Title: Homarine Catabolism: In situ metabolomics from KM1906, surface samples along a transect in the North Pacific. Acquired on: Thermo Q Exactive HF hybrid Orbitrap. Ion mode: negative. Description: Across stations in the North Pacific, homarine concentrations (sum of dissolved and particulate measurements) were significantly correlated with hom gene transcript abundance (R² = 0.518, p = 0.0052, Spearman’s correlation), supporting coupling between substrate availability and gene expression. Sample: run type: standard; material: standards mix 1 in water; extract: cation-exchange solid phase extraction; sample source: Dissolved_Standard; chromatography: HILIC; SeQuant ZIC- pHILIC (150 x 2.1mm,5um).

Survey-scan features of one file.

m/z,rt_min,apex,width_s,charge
65.013,12.11,3.0e5,6,-
91.029,12.11,2.9e5,6,-
136.051,12.11,1.8e5,6,-
122.035,12.11,1.4e5,8,-
134.035,12.11,1.2e5,29,-
130.040,12.11,1.0e5,16,-
123.055,12.11,9.6e4,5,-
107.043,12.11,9.1e4,5,-
93.008,12.11,7.2e4,14,-
111.019,12.11,7.1e4,9,-
288.950,12.11,6.5e4,7,-
110.024,12.11,5.5e4,12,-
96.976,12.13,3.5e5,33,-
136.941,12.13,1.3e5,53,-
61.017,12.13,9.6e4,11,-
228.871,12.13,8.2e4,15,-
260.999,12.13,8.0e4,20,-
235.121,12.13,8.0e4,16,-
217.072,12.13,6.4e4,25,-
141.000,12.14,2.1e5,27,-
201.113,12.14,7.8e4,44,-
181.013,12.14,7.1e4,27,-
112.998,12.14,6.4e4,19,-
164.950,12.14,5.5e4,11,-
61.001,12.16,2.9e5,15,-
212.132,12.16,1.1e5,45,-
162.955,12.16,1.1e5,50,-
156.943,12.16,6.1e4,15,-
350.860,12.16,5.4e4,8,-
94.992,12.17,1.2e5,84,-
176.044,12.17,6.6e4,15,-
134.972,12.17,6.5e4,6,-
193.035,12.17,6.3e4,14,-
283.630,12.17,5.7e4,43,-
132.056,12.19,4.5e5,5,-
145.051,12.19,2.8e5,4,-
92.024,12.19,2.8e5,4,-
68.013,12.19,2.5e5,11,-
120.056,12.19,2.3e5,6,-
136.051,12.19,2.2e5,5,-
82.040,12.19,1.9e5,14,-
81.045,12.19,1.7e5,5,-
105.045,12.19,1.5e5,4,-
95.024,12.19,1.2e5,24,-
147.066,12.19,1.2e5,31,-
293.087,12.19,1.1e5,12,-
198.954,12.19,5.6e4,13,-
226.874,12.20,1.3e5,37,-
290.902,12.20,1.2e5,33,-
394.861,12.20,8.3e4,6,-
126.904,12.22,1.1e5,44,-
166.022,12.22,5.4e4,10,-
116.933,12.23,4.7e5,50,-
103.039,12.23,3.7e5,418,-
141.937,12.23,1.3e5,97,-
272.108,12.23,1.3e5,18,-
78.966,12.23,1.1e5,19,-
406.903,12.23,8.5e4,35,-
135.050,12.23,7.2e4,24,-
144.975,12.23,6.7e4,23,-
217.144,12.23,6.3e4,8,-
100.984,12.25,3.4e5,286,-
397.130,12.25,1.1e5,11,-
560.876,12.25,8.8e4,6,-
111.008,12.25,7.1e4,9,-
214.080,12.26,3.7e5,42,1
123.901,12.26,3.0e5,16,-
138.940,12.26,1.8e5,60,-
209.024,12.26,1.1e5,14,-
241.996,12.26,8.7e4,16,-
166.957,12.26,8.4e4,43,-
305.080,12.26,7.4e4,12,-
194.868,12.26,5.8e4,13,-
227.034,12.28,9.0e4,32,-
99.925,12.28,7.7e4,56,-
123.055,12.28,6.9e4,7,-
109.941,12.30,4.4e5,107,-
105.045,12.30,8.6e4,4,-
113.023,12.30,6.8e4,26,-
163.062,12.31,1.2e5,7,-
168.990,12.31,1.2e5,11,-
165.040,12.31,8.2e4,21,-
343.873,12.31,8.0e4,35,-
61.017,12.31,7.8e4,28,-
99.008,12.33,9.7e4,37,-
175.024,12.33,8.2e4,89,-
100.039,12.33,6.6e4,26,-
136.947,12.36,2.7e5,96,-
227.030,12.36,1.1e5,13,-
318.980,12.37,1.1e5,15,-
212.018,12.37,1.1e5,15,-
344.976,12.37,8.2e4,13,-
217.108,12.37,6.9e4,5,-
135.029,12.37,6.5e4,21,-
93.017,12.37,6.2e4,22,-
102.063,12.37,5.7e4,36,-
396.957,12.39,1.3e5,18,-
206.988,12.40,8.2e4,14,-
111.055,12.40,5.9e4,11,-
139.937,12.42,4.6e5,83,-
